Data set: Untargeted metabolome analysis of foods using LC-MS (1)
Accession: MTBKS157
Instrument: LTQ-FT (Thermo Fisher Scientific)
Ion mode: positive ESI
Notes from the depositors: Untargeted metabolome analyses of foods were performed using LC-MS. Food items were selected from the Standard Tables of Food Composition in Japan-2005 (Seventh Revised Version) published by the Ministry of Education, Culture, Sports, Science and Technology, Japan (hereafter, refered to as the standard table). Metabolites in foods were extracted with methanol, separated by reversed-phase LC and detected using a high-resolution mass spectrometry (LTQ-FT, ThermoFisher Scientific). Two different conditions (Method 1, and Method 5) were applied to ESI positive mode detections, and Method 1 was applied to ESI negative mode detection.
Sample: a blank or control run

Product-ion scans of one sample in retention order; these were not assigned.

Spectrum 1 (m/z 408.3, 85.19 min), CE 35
185.0 31
195.8 20
203.9 20
237.2 20
241.1 27
265.4 38
271.6 22
273.3 46
276.1 52
323.1 72
341.2 75
359.1 31
372.8 29
390.5 100

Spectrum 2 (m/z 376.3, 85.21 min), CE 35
137.1 10
153.2 13
186.9 8
197.1 10
292.1 12
299.4 13
322.4 9
323.3 15
327.2 10
330.2 11
341.1 100
345.1 17
358.2 15
359.0 74

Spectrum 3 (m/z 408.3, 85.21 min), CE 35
176.2 14
185.0 19
251.3 11
265.4 8
267.4 15
283.4 9
323.4 72
341.3 68
355.4 12
359.8 16
367.6 39
377.1 11
390.4 100
391.3 32

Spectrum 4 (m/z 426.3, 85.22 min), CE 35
192.7 10
238.2 16
256.0 24
281.2 39
315.3 7
318.5 8
319.4 6
354.1 7
367.8 7
373.5 6
379.2 16
391.1 20
393.4 12
408.2 100

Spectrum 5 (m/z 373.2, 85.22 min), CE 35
155.0 9
179.2 11
186.0 16
194.9 11
197.3 10
259.2 11
265.2 15
277.1 11
279.2 9
281.4 20
297.6 14
299.1 10
350.8 14
355.2 100

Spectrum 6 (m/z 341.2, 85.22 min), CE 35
184.0 2
198.1 4
232.1 5
245.2 3
247.3 7
275.4 3
293.3 9
296.3 5
297.5 5
300.5 2
311.2 8
324.2 100
325.2 4
327.2 5

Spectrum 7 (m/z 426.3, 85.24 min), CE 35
189.0 7
280.0 11
286.0 9
290.1 10
312.1 7
313.3 8
368.3 7
377.1 15
389.4 22
390.2 20
390.8 19
408.2 100
409.1 19
417.3 16

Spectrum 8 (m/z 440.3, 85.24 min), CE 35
172.9 60
189.2 32
219.1 37
251.3 32
257.2 46
285.1 66
352.3 33
353.3 72
357.3 25
387.2 39
390.7 27
394.1 46
422.1 100
422.9 75

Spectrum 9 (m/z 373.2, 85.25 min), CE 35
143.1 6
146.7 5
172.8 6
187.1 4
201.6 4
214.9 11
251.2 6
265.2 6
281.3 9
327.3 6
332.0 5
337.5 5
355.0 100
356.3 6

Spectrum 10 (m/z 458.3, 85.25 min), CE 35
221.3 13
237.5 18
269.1 16
279.5 19
311.7 38
354.2 16
373.9 13
404.4 32
409.3 32
413.2 17
428.9 15
430.0 14
440.3 100
442.8 15

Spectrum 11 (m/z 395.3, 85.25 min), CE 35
157.1 10
237.4 4
265.7 7
272.0 5
307.2 6
330.3 9
339.1 5
342.2 27
345.6 5
349.1 7
354.2 5
367.2 8
377.2 100
378.2 17

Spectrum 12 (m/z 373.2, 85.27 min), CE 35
147.0 18
160.7 16
183.2 15
207.1 9
279.2 25
281.4 31
294.3 10
313.4 22
328.3 13
329.2 9
337.1 21
339.4 13
355.2 100
364.5 26

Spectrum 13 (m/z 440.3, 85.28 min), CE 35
124.9 16
247.0 11
257.3 32
335.5 26
342.8 22
346.3 27
353.2 28
354.1 26
381.1 12
391.0 31
399.1 26
404.7 58
422.2 100
423.4 31

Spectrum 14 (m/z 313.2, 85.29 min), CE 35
200.2 3
250.9 15
265.1 8
272.8 18
279.1 5
283.4 4
296.2 16
297.1 100

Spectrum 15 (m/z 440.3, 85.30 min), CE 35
159.3 10
235.2 16
277.0 17
281.2 19
339.3 18
353.2 35
357.2 9
369.1 8
386.6 10
399.4 11
404.9 39
409.0 20
422.2 100
423.1 9

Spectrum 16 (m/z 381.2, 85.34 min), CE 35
184.9 6
321.1 10
322.2 20
323.5 17
331.9 23
335.2 5
345.2 5
363.4 100

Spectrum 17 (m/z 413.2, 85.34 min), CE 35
149.0 12
221.2 19
254.2 14
269.0 10
301.4 24
303.3 8
319.4 10
323.9 21
327.1 9
353.0 13
365.3 34
367.3 27
377.4 29
395.4 100

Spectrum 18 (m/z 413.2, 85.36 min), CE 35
177.8 9
229.2 8
269.1 10
283.2 7
291.6 19
301.2 9
311.5 7
319.3 14
339.8 12
341.5 8
367.4 12
377.3 23
395.2 100
396.1 12

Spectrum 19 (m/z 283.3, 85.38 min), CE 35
95.0 10
101.0 5
134.9 7
148.9 6
166.9 5
177.2 5
195.0 4
221.2 5
223.1 5
225.0 15
239.4 4
241.6 11
247.2 26
265.2 100

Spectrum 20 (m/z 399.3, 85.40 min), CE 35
191.1 10
213.1 9
241.0 11
255.3 10
277.1 12
283.2 10
297.3 13
299.2 16
311.3 58
325.2 17
342.4 9
355.8 9
381.4 100
390.4 8

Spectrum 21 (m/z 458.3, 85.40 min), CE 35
135.0 47
219.0 22
254.2 19
310.1 24
351.3 28
399.3 26
423.3 38
427.1 17
439.9 100
441.5 24

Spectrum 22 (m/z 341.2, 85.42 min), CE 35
121.0 3
135.1 2
151.1 2
173.1 2
183.1 3
187.0 3
202.9 3
205.0 2
245.2 4
247.2 3
305.3 5
323.3 100

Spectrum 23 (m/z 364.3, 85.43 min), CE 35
109.0 17
115.0 15
138.7 8
179.1 32
183.4 10
193.1 10
193.9 9
225.2 8
237.3 10
241.1 15
269.1 9
328.9 22
346.1 100
347.1 38

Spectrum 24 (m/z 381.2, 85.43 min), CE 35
221.3 7
228.7 5
235.3 4
293.0 4
294.2 3
308.8 5
321.4 11
322.9 3
335.4 7
340.1 6
345.8 3
353.3 3
363.3 100
372.4 8

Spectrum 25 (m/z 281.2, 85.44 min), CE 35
95.1 8
109.0 7
147.1 7
149.1 6
163.1 12
168.9 7
175.2 6
199.1 7
217.1 6
223.2 16
239.1 21
245.2 100
250.1 6
263.2 85

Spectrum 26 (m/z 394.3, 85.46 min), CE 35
116.2 16
143.1 11
157.0 6
237.1 45
251.4 34
262.4 11
328.7 10
336.3 10
340.9 39
341.5 70
368.6 11
376.2 100
377.5 28
378.8 5

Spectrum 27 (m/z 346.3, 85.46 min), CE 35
151.2 43
171.1 33
209.2 43
251.3 43
253.4 26
267.3 39
269.1 14
279.0 27
291.2 14
293.2 56
308.2 24
311.6 42
328.5 100
329.5 32

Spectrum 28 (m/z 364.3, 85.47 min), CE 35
167.0 12
170.8 17
197.2 12
225.3 13
232.7 23
235.2 36
239.0 30
251.4 41
275.4 17
323.0 24
329.0 31
345.7 100
346.4 97
347.2 17

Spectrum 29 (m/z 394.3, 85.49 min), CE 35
207.1 73
235.1 53
289.3 100
323.4 43
341.2 80
345.6 86
376.0 25
377.5 67

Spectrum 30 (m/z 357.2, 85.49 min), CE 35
134.9 3
233.1 5
247.2 3
251.2 12
265.3 8
317.3 2
323.2 13
341.3 100
342.2 4

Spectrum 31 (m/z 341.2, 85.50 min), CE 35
121.0 2
125.1 2
158.2 3
168.1 6
217.2 5
275.3 6
293.2 4
297.4 2
307.3 5
310.9 9
314.5 4
324.3 100
333.3 7

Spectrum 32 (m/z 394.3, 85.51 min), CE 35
220.4 30
241.3 14
335.2 11
336.3 17
341.3 100
345.1 10
348.2 11
353.1 13
357.1 17
358.7 26
359.4 51
362.1 14
376.0 47
377.1 14

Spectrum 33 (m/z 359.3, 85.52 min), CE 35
123.1 6
154.6 3
233.5 12
251.2 38
265.2 4
282.2 9
317.5 8
323.5 5
324.1 9
341.3 100

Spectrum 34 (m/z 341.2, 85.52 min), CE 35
151.2 3
217.0 2
241.8 2
269.2 3
307.3 13
312.0 3
325.2 100
325.9 3

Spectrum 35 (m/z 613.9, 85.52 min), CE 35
222.2 45
330.3 70
339.3 70
366.6 58
381.5 100
554.9 73
568.4 41
596.5 68

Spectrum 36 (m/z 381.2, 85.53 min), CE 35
169.0 7
249.0 4
266.9 4
301.9 9
321.4 7
322.8 5
335.7 11
340.0 12
345.7 3
350.3 4
363.3 100
364.4 25
372.2 10

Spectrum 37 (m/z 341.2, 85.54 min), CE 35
109.0 3
123.0 3
221.0 2
294.3 3
311.1 3
325.3 100

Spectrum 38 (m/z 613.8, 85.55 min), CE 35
240.1 30
269.3 68
327.3 38
369.2 28
383.4 27
415.5 28
423.7 25
539.4 20
559.6 19
564.2 29
575.2 65
578.0 32
595.3 47
596.3 100

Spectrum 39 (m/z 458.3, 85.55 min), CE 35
260.0 37
265.2 22
297.2 96
309.2 83
311.5 32
374.1 14
384.2 41
399.0 20
412.5 17
421.2 100
440.2 17

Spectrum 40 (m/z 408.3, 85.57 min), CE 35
121.1 13
123.1 14
132.9 31
143.1 16
226.3 17
251.3 11
271.4 13
300.8 31
311.3 34
341.3 50
358.5 12
359.4 15
390.0 100
391.0 84

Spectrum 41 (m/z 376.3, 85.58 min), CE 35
198.9 4
208.8 8
223.3 3
245.6 4
257.4 3
275.2 5
311.9 8
322.7 4
334.9 12
341.3 100
342.2 4
357.8 14
359.1 38

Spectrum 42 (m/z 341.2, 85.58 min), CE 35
111.0 6
151.2 11
165.0 2
215.2 4
219.0 4
248.4 8
285.0 5
307.3 15
316.1 3
325.2 100

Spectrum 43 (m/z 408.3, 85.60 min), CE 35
124.8 58
137.1 100
167.0 44
231.3 53
241.1 58
253.2 64
257.0 54
305.1 51
314.9 51
341.5 74
363.2 51
377.3 68
390.0 68
391.2 79

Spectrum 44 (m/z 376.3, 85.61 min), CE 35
182.6 7
217.1 13
241.0 8
257.0 24
271.6 25
292.1 31
305.1 14
325.3 11
327.4 33
340.2 12
341.2 100
345.2 16
358.2 13
359.0 42

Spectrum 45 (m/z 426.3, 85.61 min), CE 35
114.8 5
169.0 12
173.0 15
177.2 4
265.2 6
298.2 17
326.2 7
357.1 4
379.9 11
391.1 25
408.1 100
408.8 9
411.4 28

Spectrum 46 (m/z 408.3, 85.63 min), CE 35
147.1 21
188.8 14
199.4 12
213.2 21
243.1 23
259.3 11
294.1 23
301.4 26
341.2 52
355.2 43
357.6 17
373.3 37
390.4 55
391.1 100

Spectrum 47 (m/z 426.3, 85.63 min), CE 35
217.1 12
233.1 9
265.3 10
308.3 5
325.7 10
337.3 26
339.1 18
372.9 14
390.5 26
394.9 6
398.3 10
408.4 100
409.5 15

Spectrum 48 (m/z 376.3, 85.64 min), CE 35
179.5 8
245.4 7
266.9 8
298.3 9
305.3 17
319.3 8
320.4 23
327.2 10
330.1 16
339.9 12
341.2 100
348.6 8
358.1 23
359.0 88

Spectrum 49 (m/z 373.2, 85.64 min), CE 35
159.1 9
200.5 24
203.0 12
204.7 21
265.1 18
279.3 97
281.3 51
327.2 9
331.3 9
346.1 11
352.9 11
354.7 45
355.4 100
356.3 19

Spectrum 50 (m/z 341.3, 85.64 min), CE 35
135.2 2
247.3 3
248.3 4
293.2 11
296.4 3
297.2 4
299.2 3
300.4 3
311.4 5
323.1 17
324.3 100
325.3 9

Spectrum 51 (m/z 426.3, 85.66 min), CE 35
147.0 4
154.9 4
265.2 12
281.2 7
312.3 6
339.2 4
342.2 4
357.5 6
382.6 6
385.3 11
389.5 7
391.1 5
408.2 100
418.9 6

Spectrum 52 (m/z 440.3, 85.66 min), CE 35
139.3 13
175.0 20
180.2 22
193.0 24
201.2 70
202.8 19
240.4 24
327.3 20
328.3 11
364.4 18
366.3 19
382.0 11
386.9 49
422.1 100

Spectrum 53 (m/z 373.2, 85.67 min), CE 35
95.8 9
121.3 9
131.1 28
152.9 9
161.1 19
279.3 47
281.2 22
300.9 100
337.4 13
338.3 15
341.4 28
350.3 23
355.3 91
356.1 22

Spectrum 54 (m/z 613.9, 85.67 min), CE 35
228.2 55
313.4 54
335.1 66
422.3 18
488.3 49
495.4 18
553.7 20
566.2 57
596.5 100

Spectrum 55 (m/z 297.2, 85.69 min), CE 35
125.1 4
197.2 5
203.0 5
225.0 4
237.4 3
239.1 6
251.2 3
279.1 100
279.8 4

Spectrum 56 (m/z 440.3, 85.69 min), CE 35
133.0 33
271.6 25
314.1 31
362.6 45
365.9 51
387.1 38
394.2 25
397.2 30
404.3 42
411.4 51
419.3 21
421.5 77
422.2 100
423.5 22

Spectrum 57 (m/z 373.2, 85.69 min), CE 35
133.0 4
195.3 4
215.2 13
265.3 5
279.4 11
281.1 6
302.2 3
313.3 8
325.4 6
327.2 11
337.6 5
355.2 100
356.3 4
364.3 10

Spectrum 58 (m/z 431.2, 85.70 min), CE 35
143.0 18
191.0 34
213.1 19
269.2 30
285.1 28
311.4 46
315.5 40
321.1 100
335.7 30
345.2 24
353.4 27
380.8 28
397.5 76
400.3 21

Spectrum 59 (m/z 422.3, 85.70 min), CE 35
123.1 49
173.4 65
190.8 32
255.3 27
257.1 31
265.2 33
283.3 25
297.2 20
355.2 26
357.1 22
372.7 43
386.2 24
403.8 45
404.5 100

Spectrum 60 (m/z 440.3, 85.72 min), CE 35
143.0 8
169.1 12
202.8 21
279.2 11
280.4 21
327.2 14
330.2 11
346.2 14
373.4 12
387.1 18
404.8 35
409.4 17
422.1 100
423.3 70
